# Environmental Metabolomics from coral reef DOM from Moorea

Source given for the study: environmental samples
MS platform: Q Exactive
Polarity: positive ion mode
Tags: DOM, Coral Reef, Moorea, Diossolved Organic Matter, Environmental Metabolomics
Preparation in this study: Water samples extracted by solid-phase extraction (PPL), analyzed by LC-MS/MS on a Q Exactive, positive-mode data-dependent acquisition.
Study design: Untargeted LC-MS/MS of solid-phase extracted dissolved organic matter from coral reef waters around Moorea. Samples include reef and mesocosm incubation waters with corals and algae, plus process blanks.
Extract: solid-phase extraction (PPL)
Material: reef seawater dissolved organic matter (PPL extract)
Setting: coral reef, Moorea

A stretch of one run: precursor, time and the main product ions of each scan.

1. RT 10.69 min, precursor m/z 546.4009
85.1014 23
87.0443 11
89.0599 100
93.0701 5
121.0650 39
133.0862 77
135.0808 6
147.0807 11
149.0964 8
163.1122 5
165.0915 27
177.1127 22
191.1070 4
209.1176 13
247.2061 27
291.2321 41
315.1799 5
335.2584 9
403.2335 22
447.3482 4
529.3748 24

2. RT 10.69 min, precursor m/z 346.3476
91.0544 75
254.2845 13
346.3476 100

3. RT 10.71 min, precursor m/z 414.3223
85.1014 22
89.0599 47
93.0700 9
121.0650 66
133.0862 25
147.0807 5
165.0914 47
177.1126 7
183.1021 5
209.1176 12
247.2060 6
271.1544 100
291.2321 6
397.2959 8
414.3165 4

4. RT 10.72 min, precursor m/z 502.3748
81.0703 7
85.1014 20
87.0443 9
89.0599 100
93.0701 11
107.0857 6
109.1015 7
119.0857 8
121.0651 61
133.0862 69
135.0806 12
147.0808 16
149.0965 15
163.1118 10
165.0914 40
177.1128 21
209.1174 15
247.2065 17
291.2320 36
359.2072 45
447.3478 6
485.3486 27

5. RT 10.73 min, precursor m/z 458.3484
81.0701 10
85.1014 25
89.0599 94
91.0544 9
93.0701 19
95.0858 11
107.0858 8
109.1015 9
119.0857 9
121.0650 100
133.0862 83
135.0806 11
147.0807 17
149.0964 17
165.0914 59
177.1129 12
205.1227 14
209.1173 24
247.2057 15
291.2322 26
315.1807 100
441.3226 30

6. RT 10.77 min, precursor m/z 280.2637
81.0702 87
83.0858 49
91.0544 16
93.0701 25
95.0857 100
97.1013 37
100.0759 16
105.0701 16
107.0857 22
109.1014 66
114.0916 17
119.0857 23
121.1014 27
123.1170 35
133.1014 34
135.1170 20
147.1171 29
149.1328 19
161.1328 22
245.2268 64
263.2372 63
280.2635 48

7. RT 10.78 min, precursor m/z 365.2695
75.0445 15
81.0702 31
83.0859 17
91.0545 18
93.0702 23
95.0857 34
105.0702 25
107.0862 15
109.1012 19
119.0857 20
123.1172 15
131.0856 16
133.1018 18
147.0807 18
149.0967 19
159.1173 18
161.1330 15
203.1448 15
283.2061 20
301.2160 100
333.2411 22
365.2661 17

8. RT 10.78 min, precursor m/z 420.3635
129.0184 31
139.0028 6
157.0135 18
185.0812 22
213.0762 3
217.0348 5
259.1542 7
273.0970 2
420.3634 100

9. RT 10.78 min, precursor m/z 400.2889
81.0702 80
83.0858 42
93.0701 23
95.0857 94
97.1014 33
107.0857 24
109.1014 69
119.0858 23
121.1014 30
123.1171 37
133.1014 33
135.1170 27
137.1327 16
147.1171 30
149.1328 21
161.1329 25
163.1485 19
175.1485 20
245.2268 79
263.2372 100
280.2638 65
351.2360 49

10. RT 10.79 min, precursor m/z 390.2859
81.0702 6
83.0494 13
95.0857 6
97.0650 10
101.0599 19
111.0442 100
115.0755 44
121.1014 4
129.0548 43
143.0705 60
147.0654 11
161.0812 63
163.1484 17
181.1590 16
213.1853 15
309.2061 8
327.2177 5
341.2336 6
359.2437 8

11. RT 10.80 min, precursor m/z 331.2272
81.0701 7
105.0701 8
117.0700 10
133.0650 12
145.0650 20
147.0806 10
155.0858 7
159.0807 54
169.1014 8
183.1171 9
191.1433 13
193.1015 8
197.0965 8
203.1435 22
207.1172 6
211.1121 14
215.1435 100
253.1954 9
263.1798 8
281.1901 38
299.2007 94
331.2309 12

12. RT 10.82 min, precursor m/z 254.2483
81.0702 34
83.0858 72
93.0701 17
95.0857 35
97.0650 19
97.1014 55
100.0758 23
107.0857 22
109.1014 23
111.0807 19
111.1171 18
114.0916 25
121.1014 30
123.1170 16
125.0964 14
128.1072 14
135.1170 34
149.1328 28
163.1485 17
219.2112 49
237.2217 36
254.2481 100

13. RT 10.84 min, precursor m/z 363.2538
79.0545 21
81.0701 100
93.0700 18
105.0700 22
109.0649 33
119.0857 14
121.0649 17
131.0857 17
141.0911 21
145.1014 16
169.1014 29
183.1171 28
187.1119 19
191.1432 15
201.1276 19
215.1435 26
239.1797 31
257.1902 53
281.1899 16
299.2006 28
331.2271 33
363.2531 42

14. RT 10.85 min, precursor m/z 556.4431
85.1015 17
87.0443 5
89.0599 100
97.1014 4
117.0912 7
133.0862 57
177.1126 19
257.2480 9
301.2740 5
371.2283 5
539.4167 10

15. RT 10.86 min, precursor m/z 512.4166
85.1014 17
89.0599 100
97.1014 5
117.0912 5
133.0862 57
177.1125 18
257.2479 8
301.2739 5
327.2018 9
495.3900 14

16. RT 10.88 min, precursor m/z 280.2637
81.0702 85
83.0858 57
93.0700 22
95.0856 100
97.1013 45
100.0758 17
107.0857 23
109.1014 72
114.0915 19
121.1013 31
123.1170 38
133.1013 26
135.1170 27
137.1326 18
147.1170 22
149.1328 25
161.1327 20
163.1483 21
175.1484 17
245.2267 56
263.2372 83
280.2636 55

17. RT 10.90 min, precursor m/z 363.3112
85.0287 5
85.1014 17
89.0599 100
107.0705 6
133.0862 36
151.0968 6
177.1124 6
195.1231 19
363.3099 4

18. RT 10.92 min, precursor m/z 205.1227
91.0543 8
121.0649 18
131.0493 4
132.0571 11
133.0649 3
135.0806 7
144.0572 14
145.0651 8
146.0728 3
147.0806 27
148.0520 5
149.0600 14
158.0729 21
159.0807 38
160.0885 2
161.0963 9
162.0677 3
163.0756 24
172.0885 25
175.1120 6
187.1120 20
205.1227 100

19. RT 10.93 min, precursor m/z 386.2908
84.0446 36
95.0857 4
98.0602 23
116.0708 56
144.0658 100
158.0815 28
159.0656 7
176.0921 64
337.2379 5
386.2963 6

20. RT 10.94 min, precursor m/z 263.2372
79.0546 9
81.0702 69
83.0859 9
93.0701 15
95.0857 75
107.0857 13
109.1014 46
119.0858 8
121.1014 15
123.1170 28
133.1014 11
135.1171 11
137.1328 13
147.1171 11
149.1328 10
151.1486 9
161.1328 10
163.1485 10
165.1641 7
175.1487 8
245.2268 31
263.2369 100

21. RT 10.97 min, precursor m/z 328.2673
81.0702 85
83.0858 51
93.0701 21
95.0857 98
97.1014 41
107.0858 21
109.1014 69
119.0858 22
121.1014 32
123.1170 37
133.1014 35
135.1170 24
147.1171 32
149.1328 24
161.1329 26
163.1485 22
245.2268 88
263.2373 100
280.2638 78
287.2407 24
311.2406 26
328.2646 34

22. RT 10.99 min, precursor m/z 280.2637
81.0702 82
83.0858 54
93.0701 21
95.0857 95
97.1014 42
107.0857 22
109.1014 66
114.0916 18
119.0858 16
121.1014 30
123.1170 36
133.1014 26
135.1170 25
137.1327 21
147.1171 23
149.1328 25
161.1328 23
163.1485 21
175.1485 17
245.2268 66
263.2373 100
280.2637 64

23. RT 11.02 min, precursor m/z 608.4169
81.0702 42
83.0858 28
95.0857 68
107.0857 30
109.1014 56
121.1014 33
123.1171 16
135.1170 13
139.1120 21
155.1069 62
165.1643 27
183.1748 30
219.2114 22
237.2221 20
247.2423 22
275.2375 37
293.2479 56
298.3469 70
316.1759 100
362.3066 39
426.2494 17
608.4183 70

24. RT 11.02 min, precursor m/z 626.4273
81.0701 38
83.0858 30
95.0856 69
107.0857 26
109.1013 62
121.1014 30
123.1171 18
133.1009 14
135.1167 19
149.1327 15
155.1069 47
165.1641 25
183.1747 36
219.2109 18
237.2220 15
247.2415 15
275.2372 31
293.2480 61
316.1758 100
362.3062 46
426.2504 23
608.4167 72

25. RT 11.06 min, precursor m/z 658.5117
83.0858 5
85.1015 14
87.0441 8
89.0599 100
95.0856 4
117.0914 8
133.0862 68
177.1130 19
227.2010 35
271.2630 5
298.3467 7
641.4881 8

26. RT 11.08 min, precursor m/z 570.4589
85.1014 15
87.0443 4
89.0599 100
117.0913 6
133.0862 62
177.1125 19
221.1391 4
227.2009 15
271.2628 6
371.2285 8
553.4319 10

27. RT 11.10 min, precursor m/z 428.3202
81.0702 86
83.0858 49
93.0700 22
95.0857 100
97.1014 43
107.0857 24
109.1014 71
111.1170 16
114.0916 15
119.0857 21
121.1014 32
123.1171 39
133.1014 31
135.1171 26
137.1327 16
147.1170 25
149.1329 14
161.1328 20
273.2579 45
291.2685 85
308.2949 43
379.2673 36

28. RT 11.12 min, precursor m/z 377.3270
85.1014 16
89.0599 100
99.0807 4
107.0706 6
133.0862 35
151.0971 5
177.1125 6
195.1232 25
336.2440 6

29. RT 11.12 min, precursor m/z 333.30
85.1014 22
89.0600 100
107.0707 5
133.0862 19
149.0969 5
151.0969 29
301.2161 15

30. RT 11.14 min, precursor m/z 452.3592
85.1015 8
89.0599 17
103.0756 6
117.0548 100
133.0863 8
161.0813 9
257.2483 4
267.1440 7

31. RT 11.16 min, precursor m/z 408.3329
85.1014 7
89.0599 13
117.0548 100
163.0969 6
223.1182 17
257.2479 4

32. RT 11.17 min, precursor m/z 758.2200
91.0576 33
149.0453 13
167.0558 34
221.0850 7
225.0435 18
239.0955 25
281.0513 11
283.0312 5
285.0101 10
299.0620 100
344.9773 15
355.0706 13
359.0294 40
415.0379 15
429.0898 13
503.1089 6

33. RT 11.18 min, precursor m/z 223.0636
95.0863 5
149.0240 11
150.8781 5
163.1120 9
207.0327 6
223.0643 100

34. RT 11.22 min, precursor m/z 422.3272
81.0702 29
83.0858 27
95.0857 51
107.0857 18
109.1014 45
121.1014 24
123.1171 13
127.1119 12
128.0709 11
130.0865 100
135.1170 10
149.1329 11
155.1070 35
165.1642 24
183.1748 28
219.2114 14
237.2214 11
247.2424 17
275.2372 27
293.2478 37
362.3067 11
422.3264 58

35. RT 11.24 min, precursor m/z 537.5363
281.2954 32
282.2794 100
299.3058 21
537.5364 6

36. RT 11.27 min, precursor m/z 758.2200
91.0576 34
149.0452 14
167.0558 37
221.0853 8
225.0436 19
239.0957 27
281.0513 10
283.0310 5
285.0100 12
299.0619 100
344.9771 17
355.0706 15
359.0293 39
415.0378 15
429.0890 12
503.1063 8

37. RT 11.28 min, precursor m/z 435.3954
109.1014 10
137.0965 4
154.1230 100
171.1496 69

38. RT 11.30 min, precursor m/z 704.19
91.0576 60
149.0454 10
167.0561 20
223.0643 83
225.0436 59
227.0231 10
239.0939 9
281.0515 13
285.0102 42
299.0618 100
341.0211 11
344.9786 37
355.0298 4
355.0710 80
359.0298 52
371.1027 12
415.0374 71
418.9948 18
429.0893 20
460.9510 4
489.0548 9
637.0895 4

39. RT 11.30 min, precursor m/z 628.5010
83.0859 6
85.1015 12
87.0443 11
89.0600 100
107.0860 4
133.0862 70
177.1123 20
285.2799 5
299.0626 12
300.0628 6
355.0698 5
374.2880 14
447.3481 4
611.4755 5

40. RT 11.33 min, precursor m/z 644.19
91.0580 19
223.0645 17
225.0435 24
237.0794 6
281.0517 13
285.0102 27
297.0834 17
299.0617 100
309.2789 5
355.0709 69

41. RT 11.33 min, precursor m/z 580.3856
81.0702 41
83.0858 17
95.0857 50
99.0806 17
107.0858 25
109.1015 23
116.0708 12
121.1014 29
123.1170 12
135.1171 14
137.1327 48
155.1070 60
155.1432 43
191.1797 23
209.1904 22
219.2113 23
247.2060 39
265.2165 64
316.1759 100
334.2745 63
426.2494 22
580.3855 79

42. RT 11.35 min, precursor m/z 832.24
91.0576 59
114.0737 4
149.0452 16
167.0558 38
221.0849 16
225.0434 28
239.0956 57
268.9786 6
281.0511 10
283.0312 6
285.0099 47
299.0618 91
303.0200 4
342.9974 5
344.9774 17
355.0708 100
359.0294 30
373.0803 10
415.0377 11
418.9950 12
429.0900 9

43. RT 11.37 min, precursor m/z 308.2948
81.0703 99
83.0859 70
95.0858 100
97.1015 53
100.0759 19
105.0700 18
107.0857 28
109.1014 75
111.0803 22
119.0859 18
121.1015 31
123.1169 43
133.1014 35
135.1169 28
137.1329 19
147.1173 21
149.1328 19
161.1329 19
175.1483 19
273.2585 53
291.2688 96
308.2947 76

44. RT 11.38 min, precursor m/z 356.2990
81.0702 86
83.0858 48
93.0701 19
95.0857 100
97.1014 40
105.0700 17
107.0857 21
109.1014 64
114.0916 15
119.0857 18
121.1014 32
123.1170 30
133.1014 28
135.1170 24
137.1327 15
147.1171 26
161.1329 21
273.2579 56
291.2684 84
308.2949 55
339.2722 24
356.2968 16

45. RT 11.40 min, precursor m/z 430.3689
81.0702 11
83.0859 4
91.0543 8
93.0701 100
95.0857 10
97.1014 4
98.0966 6
105.0700 7
107.0856 7
109.1015 10
110.0967 19
121.1013 5
133.1015 94
135.1171 6
150.1282 12
151.1121 70
168.1387 47
245.2268 4
263.2370 8
430.3662 66

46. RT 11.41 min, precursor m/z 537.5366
281.2954 29
282.2794 100
299.3061 19
537.5375 6

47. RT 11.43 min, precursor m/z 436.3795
87.0443 4
95.0857 5
109.1014 16
137.0963 5
154.1230 84
172.1335 100

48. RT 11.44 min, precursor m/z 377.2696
85.0650 14
135.1171 8
153.1279 4
191.1070 13
231.1598 6
261.1853 100
345.2434 13
377.2662 10

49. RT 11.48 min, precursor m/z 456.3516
81.0702 74
83.0858 44
93.0701 17
95.0857 82
97.1013 40
107.0857 17
109.1014 56
111.1171 15
119.0857 15
121.1014 32
123.1170 32
133.1014 22
135.1170 25
137.1328 17
147.1171 18
149.1327 16
161.1327 16
175.1485 15
301.2891 43
319.2999 100
336.3264 49
407.2988 36

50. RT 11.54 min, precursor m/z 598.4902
83.0859 4
85.1014 19
87.0443 5
89.0599 100
97.1014 6
111.1170 4
117.0910 6
133.0862 51
177.1126 15
299.2944 5
371.2279 5
581.4622 8

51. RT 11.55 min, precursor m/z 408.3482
84.0810 7
112.0759 81
126.0915 11
144.1022 100
144.1387 5

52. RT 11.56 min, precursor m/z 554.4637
83.0859 6
85.1014 21
89.0599 100
97.1013 8
111.1172 5
117.0913 4
133.0862 66
177.1125 23
221.1386 5
299.2938 7
327.2014 12
537.4371 18

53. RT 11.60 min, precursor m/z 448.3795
95.0858 5
109.1013 9
154.1229 42
186.1492 100
416.3534 5

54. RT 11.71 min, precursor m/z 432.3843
81.0702 8
83.0858 4
91.0544 8
93.0701 100
97.1014 4
98.0966 9
105.0701 6
107.0857 7
109.1014 5
110.0966 18
133.1014 78
150.1281 13
151.1121 58
168.1387 37
265.2528 5
282.2793 15

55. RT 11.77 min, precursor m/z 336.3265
81.0702 80
83.0858 58
93.0701 18
95.0857 97
97.1014 49
100.0759 15
107.0859 17
109.1014 68
111.1173 16
114.0916 16
119.0858 15
121.1012 32
123.1171 36
133.1015 22
135.1170 32
137.1329 19
147.1171 20
149.1330 19
161.1329 16
301.2891 39
319.2999 100
336.3256 29

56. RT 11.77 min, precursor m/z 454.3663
371.1644 3
372.1667 14
454.3653 100

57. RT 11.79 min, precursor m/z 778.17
91.0576 94
149.0452 19
167.0557 41
223.0642 49
225.0435 59
227.0225 10
237.0794 16
239.0959 17
281.0521 11
285.0096 23
299.0616 92
344.9771 74
355.0706 39
356.0717 10
357.0673 19
359.0300 26
371.0654 44
400.9835 15
415.0374 90
418.9960 100
445.0851 14
489.0561 58

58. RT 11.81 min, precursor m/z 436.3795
95.0857 21
97.1013 11
123.0807 5
140.1072 53
172.1335 100

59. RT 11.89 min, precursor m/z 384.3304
81.0702 65
83.0858 42
93.0701 13
95.0857 79
97.1014 37
107.0858 17
109.1014 53
111.1171 15
114.0917 13
119.0857 14
121.1015 27
123.1170 28
133.1015 19
135.1172 25
147.1171 17
149.1329 16
161.1328 17
175.1487 14
301.2893 46
319.3002 100
336.3266 50
367.3041 18

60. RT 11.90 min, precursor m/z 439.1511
371.1637 100

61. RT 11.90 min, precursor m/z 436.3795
81.0702 7
89.0599 7
95.0857 24
97.1013 10
123.0807 5
140.1072 49
154.1593 5
172.1336 100
172.1698 56

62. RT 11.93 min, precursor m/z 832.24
91.0575 51
149.0453 15
167.0556 34
221.0851 16
225.0441 21
239.0954 51
281.0518 11
283.0292 4
285.0092 36
299.0618 100
344.9778 18
355.0705 97
359.0287 28
373.0821 9
415.0363 12
418.9962 12
429.0906 5

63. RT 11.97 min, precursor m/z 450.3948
109.1014 12
137.0963 4
154.1229 65
186.1492 100
